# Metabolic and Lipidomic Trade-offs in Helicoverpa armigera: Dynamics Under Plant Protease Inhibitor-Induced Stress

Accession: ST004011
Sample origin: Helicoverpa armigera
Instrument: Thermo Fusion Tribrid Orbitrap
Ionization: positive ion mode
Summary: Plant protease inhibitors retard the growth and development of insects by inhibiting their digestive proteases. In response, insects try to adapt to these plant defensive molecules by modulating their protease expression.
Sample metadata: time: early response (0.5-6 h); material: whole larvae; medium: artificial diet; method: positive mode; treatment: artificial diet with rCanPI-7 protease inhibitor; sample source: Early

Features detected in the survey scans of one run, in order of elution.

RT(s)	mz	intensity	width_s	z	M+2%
53	474.258	1.2e5	9	-	-
53	363.154	1.1e5	13	-	-
53	347.159	1.1e5	11	-	-
53	461.238	1.1e5	13	-	-
53	466.172	1.0e5	11	-	-
53	456.329	1.0e5	13	-	-
53	401.155	9.6e4	13	-	-
53	449.146	8.5e4	9	-	-
53	269.209	8.2e4	16	-	-
53	552.267	8.1e4	9	-	-
53	339.155	8.0e4	13	-	-
53	512.295	8.0e4	11	-	-
53	363.298	7.9e4	13	-	-
53	323.160	7.6e4	13	-	-
53	425.248	6.7e4	15	-	-
53	320.256	6.3e4	18	-	-
53	538.256	6.3e4	7	-	-
53	381.222	6.3e4	15	-	-
53	480.252	5.7e4	15	-	-
53	309.144	5.7e4	9	-	-
53	289.178	5.4e4	15	-	-
53	490.253	5.4e4	13	-	-
53	520.264	5.1e4	7	-	-
53	421.266	4.5e4	13	-	-
53	331.265	4.2e4	7	-	-
53	349.235	4.1e4	9	-	-
55	463.254	8.6e5	9	1	-
55	500.301	8.3e5	11	1	-
55	297.240	7.7e5	13	1	-
55	351.212	6.7e5	13	1	10
55	355.243	5.0e5	9	1	-
55	483.340	4.0e5	9	1	-
55	448.303	3.6e5	9	1	-
55	441.128	3.6e5	9	1	-
55	517.327	3.0e5	9	1	-
55	430.292	2.6e5	9	1	-
55	281.170	2.5e5	9	-	-
55	288.251	2.5e5	11	1	-
55	465.291	2.5e5	11	-	-
55	279.154	2.2e5	11	-	-
55	333.261	1.9e5	13	-	-
55	536.293	1.9e5	11	-	-
55	482.291	1.8e5	11	-	-
55	423.212	1.7e5	11	-	-
55	269.113	1.6e5	13	-	-
55	488.295	1.4e5	11	-	-
55	516.329	1.3e5	9	-	-
55	485.236	1.2e5	9	-	-
55	486.199	1.1e5	7	-	-
55	572.292	9.6e4	11	-	-
55	492.313	9.6e4	13	-	-
55	327.214	9.2e4	18	-	-
55	412.282	9.1e4	7	-	-
55	327.155	8.7e4	15	-	-
55	941.505	8.6e4	11	1	-
55	267.194	7.8e4	16	-	-
55	516.305	6.8e4	11	-	-
55	442.334	6.8e4	9	-	-
55	522.282	6.7e4	11	-	-
55	325.175	6.6e4	11	-	-
55	432.329	6.2e4	9	-	-
55	501.209	6.0e4	7	-	-
55	325.199	4.9e4	16	-	-
55	477.222	4.9e4	9	-	-
55	339.214	4.6e4	9	-	-
57	447.280	1.0e6	11	-	-
57	293.209	6.9e5	24	1	-
57	409.159	5.9e5	9	1	-
57	401.298	4.2e5	11	1	-
57	315.251	3.7e5	11	1	-
57	267.121	3.5e5	9	-	-
57	515.258	3.5e5	11	1	-
57	369.167	3.1e5	9	1	-
57	281.100	2.9e5	9	-	-
57	253.139	2.6e5	7	-	-
57	477.303	2.5e5	11	-	-
57	331.246	2.1e5	18	-	-
57	811.304	1.5e5	7	-	-
57	502.240	1.3e5	7	1	-
57	306.204	1.0e5	11	-	-
57	277.189	1.0e5	7	-	-
57	379.257	9.4e4	9	-	-
57	469.262	9.3e4	9	-	-
57	424.303	8.5e4	9	-	-
57	283.116	7.6e4	9	-	-
57	497.269	7.5e4	11	-	-
57	265.105	6.7e4	9	-	-
57	266.150	6.6e4	7	-	-
57	374.287	5.4e4	16	-	-
57	722.420	5.3e4	15	-	-
57	518.271	5.3e4	9	-	-
57	508.300	4.9e4	7	-	-
57	513.398	4.6e4	7	-	-
57	384.272	4.6e4	15	-	-
57	263.199	4.4e4	9	-	-
57	331.185	4.4e4	9	-	-
57	379.207	4.3e4	9	-	-
59	313.235	1.1e6	13	1	-
59	475.277	8.8e5	9	-	-
59	574.287	8.3e5	9	1	-
59	572.271	4.5e5	9	1	-
59	394.233	4.3e5	9	1	-
59	260.257	3.4e5	9	1	-
59	499.284	3.2e5	9	1	-
59	431.215	3.1e5	11	-	-
59	494.329	2.2e5	11	-	-
59	349.175	2.0e5	13	-	-
59	378.259	2.0e5	11	-	-
59	412.303	1.5e5	20	-	-
59	318.189	1.4e5	9	-	-
59	255.147	1.3e5	9	-	-
59	446.263	1.3e5	5	-	-
59	370.329	9.6e4	11	-	-
59	500.376	7.9e4	7	-	-
59	375.209	7.5e4	13	-	-
59	860.523	6.7e4	9	-	-
59	502.288	6.7e4	11	-	-
59	279.090	6.1e4	16	-	-
59	876.518	6.0e4	9	-	-
59	376.303	5.5e4	13	-	-
59	377.170	5.4e4	9	-	-
59	253.178	5.3e4	15	-	-
59	328.246	5.0e4	16	-	-
59	287.220	4.9e4	15	-	-
59	386.288	4.9e4	7	-	-
61	351.191	7.6e5	9	-	-
61	558.313	7.4e5	9	1	-
61	425.227	6.2e5	13	1	7
61	556.297	5.3e5	7	1	-
61	492.269	4.8e5	13	1	-
61	556.357	3.2e5	7	-	-
61	409.253	3.1e5	13	1	-
61	408.308	3.0e5	9	-	-
61	348.308	2.5e5	11	-	-
61	379.185	1.9e5	16	1	-
61	351.250	1.9e5	16	-	-
61	346.256	1.3e5	29	-	-
61	767.429	1.3e5	13	-	-
61	396.248	1.2e5	11	-	-
61	380.275	1.1e5	9	-	-
61	363.212	1.0e5	31	-	-
61	445.209	9.2e4	7	-	-
61	259.204	8.7e4	16	-	-
61	706.424	7.1e4	9	-	-
61	467.298	6.9e4	15	-	-
61	489.813	4.0e4	13	-	-
62	476.273	5.7e5	11	1	-
62	423.282	4.7e5	31	1	-
62	445.324	2.9e5	9	-	-
62	440.334	2.8e5	22	1	-
62	383.217	2.6e5	11	-	-
62	358.293	2.4e5	11	-	-
62	839.335	2.3e5	11	1	-
62	460.360	2.2e5	9	-	-
62	381.201	2.1e5	23	1	-
62	369.261	1.5e5	34	-	-
62	445.264	1.0e5	22	-	-
62	421.314	9.7e4	11	-	-
62	465.023	9.0e4	7	-	-
62	467.021	8.3e4	11	-	-
64	362.324	5.0e5	9	1	-
64	530.271	2.2e5	11	-	-
64	274.291	1.8e5	5	-	-
64	449.295	1.8e5	11	-	-
64	658.427	1.5e5	9	-	-
64	323.220	1.4e5	29	-	-
64	453.183	1.3e5	13	-	-
64	453.145	1.2e5	11	-	-
64	570.277	1.1e5	14	-	-
64	427.068	8.0e4	9	-	-
64	839.428	7.5e4	9	-	-
64	502.276	7.5e4	14	-	-
64	580.287	7.1e4	14	-	-
64	546.303	7.0e4	14	-	-
64	398.239	6.1e4	11	-	-
64	465.269	5.4e4	16	-	-
66	295.115	1.1e6	13	1	-
66	846.437	1.0e6	13	1	16
66	446.251	7.4e5	14	1	-
66	275.624	3.1e5	9	-	-
66	272.930	2.8e5	9	-	-
66	277.105	2.3e5	11	-	-
66	473.261	2.0e5	14	-	-
66	649.522	1.9e5	7	-	-
66	494.250	1.6e5	14	-	-
66	650.526	1.4e5	7	-	-
66	435.211	1.4e5	11	-	-
66	526.288	1.3e5	11	-	-
66	362.287	1.1e5	11	-	-
66	354.261	8.8e4	13	-	-
66	438.318	7.3e4	16	-	-
66	511.826	5.2e4	38	-	-
68	710.456	9.1e5	7	1	-
68	274.286	6.0e5	7	-	-
68	275.266	3.7e5	9	-	-
68	296.254	3.5e5	9	-	-
68	340.280	2.3e5	9	-	-
68	474.282	1.3e5	11	-	-
68	432.253	1.2e5	9	-	-
68	533.337	1.2e5	9	-	-
68	661.271	6.3e4	16	-	-
68	341.194	5.6e4	11	-	-
70	570.314	4.7e5	16	1	-
70	442.350	3.4e5	16	1	-
70	660.443	2.1e5	11	1	-
70	415.186	1.5e5	11	-	-
70	279.120	1.1e5	11	-	-
70	543.303	1.1e5	13	-	-
70	368.277	7.0e4	9	-	-
70	314.267	6.2e4	13	-	-
70	489.294	5.2e4	16	-	-
71	851.392	6.3e5	18	1	20
71	371.276	3.1e5	16	1	-
71	427.243	1.9e5	20	-	-
71	230.246	1.5e5	9	-	-
71	482.308	1.3e5	13	-	-
71	702.490	1.0e5	11	1	-
73	258.277	5.2e5	11	1	-
73	411.269	3.8e5	18	1	-
73	269.163	2.8e5	9	-	-
73	475.290	2.4e5	11	1	-
73	334.293	2.2e5	9	-	-
73	616.430	1.5e5	7	-	-
73	407.238	9.9e4	22	-	-
73	381.249	8.6e4	7	-	-
73	440.274	7.6e4	13	-	-
73	489.311	6.1e4	29	-	-
73	599.376	5.9e4	7	-	-
73	781.445	5.5e4	11	-	-
75	538.347	6.7e5	13	1	-
75	450.318	6.4e5	11	1	-
75	343.293	5.4e5	11	1	-
75	329.241	3.7e5	11	1	-
75	425.146	3.1e5	9	1	-
75	409.172	2.5e5	9	-	-
75	432.308	2.5e5	13	-	-
75	355.261	1.9e5	7	1	-
75	344.277	1.9e5	13	-	-
75	414.297	1.9e5	13	1	-
75	686.459	1.5e5	9	-	-
75	365.275	1.5e5	9	-	-
75	765.393	1.4e5	11	1	-
75	357.199	1.2e5	23	-	-
75	315.157	1.1e5	13	-	-
75	305.209	9.8e4	25	-	-
75	823.375	9.5e4	9	1	-
75	347.183	9.5e4	9	-	-
75	487.263	8.1e4	13	-	-
75	431.228	7.4e4	7	-	-
75	391.281	6.1e4	11	-	-
75	299.304	5.9e4	9	-	-
75	490.289	5.8e4	16	-	-
75	472.300	5.7e4	11	-	-
75	373.173	5.5e4	16	-	-
75	381.222	5.0e4	15	-	-
77	749.419	7.2e5	13	1	-
77	463.254	7.0e5	9	1	7
77	612.311	4.1e5	14	1	-
77	619.284	4.1e5	13	1	-
77	373.271	3.3e5	9	1	-
77	367.243	2.6e5	29	1	-
77	359.256	2.5e5	11	-	-
77	554.342	2.4e5	13	-	-
77	494.284	1.7e5	18	-	-
77	288.297	1.7e5	18	-	-
77	469.262	1.7e5	13	-	-
77	878.534	1.2e5	22	1	-
77	721.401	1.0e5	11	-	-
77	641.266	1.0e5	13	1	-
77	432.249	9.5e4	20	-	-
77	299.256	8.9e4	16	-	-
77	288.275	8.2e4	14	-	-
77	291.193	8.1e4	14	-	-
77	300.287	7.4e4	13	-	-
77	404.217	7.4e4	9	-	-
77	390.261	7.3e4	11	-	-
77	559.317	7.0e4	13	-	-
77	351.223	6.6e4	9	-	-
77	876.518	6.5e4	38	-	-
77	423.272	5.8e4	24	-	-
77	894.529	5.3e4	16	-	-
77	288.303	5.2e4	9	-	-
77	410.257	4.9e4	13	-	-
77	372.345	4.3e4	22	-	-
79	577.274	9.9e5	15	1	7
79	544.263	7.7e5	13	1	6
79	408.272	4.5e5	13	-	-
79	332.314	4.3e5	11	1	-
79	617.266	4.1e5	14	1	-
79	601.274	2.6e5	14	1	-
79	429.224	1.4e5	13	-	-
79	636.310	1.3e5	13	-	-
79	360.308	1.3e5	13	-	-
79	409.303	1.2e5	23	-	-
79	259.204	1.2e5	22	1	-
79	723.417	1.2e5	9	1	-
79	312.251	1.2e5	14	-	-
79	639.248	1.2e5	13	-	-
79	463.243	1.0e5	11	-	-
79	478.334	8.8e4	11	-	-
79	564.227	7.4e4	15	-	-
79	513.398	7.0e4	9	-	-
79	485.236	6.1e4	11	-	-
79	388.303	5.8e4	11	-	-
79	470.356	5.3e4	9	-	-
79	301.174	5.3e4	9	-	-
79	633.240	5.1e4	11	-	-
79	564.362	4.2e4	7	-	-
80	751.435	1.1e6	13	1	12
80	466.290	6.8e5	13	1	-
80	450.287	3.1e5	11	1	-
80	542.245	2.8e5	15	1	-
80	447.269	1.9e5	13	1	-
80	261.219	1.8e5	16	1	-
80	663.286	1.7e5	22	1	-
80	647.445	1.4e5	13	1	-
80	483.290	9.6e4	13	-	-
80	783.507	6.1e4	9	-	-
80	272.293	5.1e4	9	-	-
80	559.263	5.0e4	13	-	-
80	562.347	4.1e4	13	-	-
82	315.251	1.0e6	13	1	-
82	313.235	9.3e5	13	1	-
82	309.240	3.0e5	15	-	-
82	252.230	2.9e5	11	1	-
82	338.266	1.8e5	16	1	-
82	260.257	1.6e5	13	-	-
82	330.298	1.5e5	13	-	-
82	325.235	1.4e5	27	-	-
82	363.191	1.1e5	22	-	-
82	339.287	7.7e4	15	-	-
82	669.427	7.7e4	13	-	-
82	377.238	7.2e4	29	-	-
82	424.243	6.9e4	11	-	-
82	378.237	6.7e4	15	-	-
82	437.309	5.9e4	9	-	-
82	280.261	5.1e4	11	-	-
82	270.241	4.6e4	13	-	-
82	243.209	4.4e4	11	-	-
82	986.690	4.1e4	7	-	-
82	445.285	4.1e4	27	-	-
84	307.225	5.3e5	13	1	-
84	516.305	4.8e5	15	1	-
84	322.272	4.6e5	13	1	-
84	673.459	4.0e5	11	1	10
84	355.256	3.2e5	18	1	-
84	671.443	3.1e5	13	1	-
84	649.461	2.6e5	11	1	-
84	347.217	2.4e5	20	1	-
84	362.264	2.3e5	16	1	-
84	409.278	2.0e5	11	1	-
84	651.477	1.3e5	11	1	-
84	317.314	1.1e5	11	-	-
84	690.430	1.0e5	13	-	-
84	373.292	9.5e4	11	-	-
84	454.290	8.9e4	15	-	-
84	474.258	7.6e4	15	-	-
84	294.212	7.4e4	29	-	-
84	687.417	7.2e4	13	-	-
84	689.433	7.1e4	11	-	-
84	360.248	6.4e4	16	-	-
84	504.304	5.8e4	9	1	-
84	384.272	5.4e4	11	-	-
84	438.268	5.2e4	11	-	-
84	400.339	5.1e4	9	-	-
84	414.233	4.9e4	11	-	-
84	425.186	4.4e4	20	-	-
84	1009.683	4.3e4	7	-	-
86	330.262	8.9e5	20	1	-
86	304.298	7.1e5	11	1	-
86	359.214	3.4e5	15	1	-
86	358.293	2.8e5	20	1	-
86	413.285	2.2e5	13	1	-
86	365.227	2.1e5	27	1	-
86	332.277	1.1e5	16	-	-
86	427.201	1.1e5	15	-	-
86	375.188	9.9e4	13	-	-
86	507.268	8.1e4	13	-	-
86	360.272	7.8e4	15	-	-
86	688.414	7.0e4	18	1	-
86	429.259	6.5e4	11	-	-
86	327.076	6.5e4	7	-	-
86	520.297	6.3e4	13	-	-
86	421.184	4.0e4	11	-	-
88	376.339	2.2e5	11	1	-
88	370.293	1.9e5	16	1	-
88	495.188	6.6e4	11	-	-
88	571.284	6.2e4	13	-	-
88	357.272	5.3e4	13	-	-
89	343.257	1.6e5	13	1	-
89	530.261	4.9e4	9	-	-
91	538.347	9.8e5	16	1	4
91	351.250	7.7e5	18	1	-
91	496.264	4.1e5	16	1	-
91	409.232	3.0e5	14	1	-
91	514.287	1.8e5	15	1	-
91	414.319	1.3e5	13	1	-
91	311.162	8.3e4	11	-	-
91	496.300	8.2e4	15	-	-
91	288.920	6.8e4	16	-	-
